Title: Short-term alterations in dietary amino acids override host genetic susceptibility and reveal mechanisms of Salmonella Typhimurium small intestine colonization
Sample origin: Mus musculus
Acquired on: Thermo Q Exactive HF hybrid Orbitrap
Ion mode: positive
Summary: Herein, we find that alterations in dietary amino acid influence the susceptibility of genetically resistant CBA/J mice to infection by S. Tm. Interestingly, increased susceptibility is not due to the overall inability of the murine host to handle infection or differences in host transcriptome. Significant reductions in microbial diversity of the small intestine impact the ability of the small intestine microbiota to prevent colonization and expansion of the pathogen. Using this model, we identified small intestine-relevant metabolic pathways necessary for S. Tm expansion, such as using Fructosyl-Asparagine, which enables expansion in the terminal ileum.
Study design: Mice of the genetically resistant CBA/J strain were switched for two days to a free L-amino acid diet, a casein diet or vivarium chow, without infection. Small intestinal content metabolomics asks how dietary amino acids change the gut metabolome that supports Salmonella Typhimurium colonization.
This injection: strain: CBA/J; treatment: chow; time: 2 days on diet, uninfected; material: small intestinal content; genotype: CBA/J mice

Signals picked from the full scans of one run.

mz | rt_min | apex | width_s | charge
685.2397 | 9.59 | 5.5e5 | 4 | -
373.2082 | 9.59 | 5.3e5 | 8 | -
616.3165 | 9.59 | 5.2e5 | 5 | -
487.1657 | 9.59 | 1.8e6 | 5 | 1
289.0917 | 9.59 | 7.5e5 | 6 | 1
634.2936 | 9.59 | 6.9e5 | 3 | 1
362.2112 | 9.59 | 6.6e5 | 8 | -
920.9967 | 9.59 | 4.8e5 | 4 | -
127.0390 | 9.59 | 2.9e6 | 5 | 1
145.0496 | 9.59 | 2.8e6 | 3 | 1
838.3908 | 9.59 | 2.6e6 | 5 | 1
130.5486 | 9.59 | 1.4e6 | 5 | -
726.2661 | 9.59 | 1.0e6 | 8 | 1
333.1403 | 9.59 | 7.9e5 | 4 | 1
130.5502 | 9.59 | 7.2e5 | 5 | -
715.3157 | 9.59 | 6.5e5 | 8 | -
549.2140 | 9.59 | 6.0e5 | 6 | 1
91.0393 | 9.59 | 5.5e5 | 3 | -
99.0442 | 9.59 | 4.6e5 | 5 | -
193.1135 | 9.60 | 2.4e6 | 3 | 2
838.8922 | 9.60 | 1.1e6 | 5 | -
307.1023 | 9.60 | 7.9e5 | 6 | 1
109.0284 | 9.60 | 7.4e5 | 5 | -
982.9866 | 9.60 | 5.8e5 | 4 | -
473.2480 | 9.60 | 4.9e5 | 5 | -
385.2193 | 9.60 | 2.2e6 | 6 | 1
181.0707 | 9.60 | 4.8e5 | 5 | -
359.2033 | 9.61 | 8.9e5 | 7 | -
983.4881 | 9.61 | 6.4e5 | 3 | 2
510.2437 | 9.61 | 6.2e5 | 6 | -
91.0393 | 9.61 | 5.4e5 | 2 | -
85.0289 | 9.62 | 3.8e6 | 3 | -
837.8892 | 9.62 | 2.9e6 | 5 | -
260.0530 | 9.62 | 5.0e5 | 5 | -
340.1615 | 9.63 | 3.2e6 | 6 | 1
521.2107 | 9.63 | 5.7e5 | 5 | -
359.1924 | 9.63 | 1.9e6 | 11 | -
431.2363 | 9.63 | 7.3e5 | 5 | -
278.0983 | 9.63 | 5.2e5 | 6 | -
129.1022 | 9.63 | 4.8e5 | 5 | -
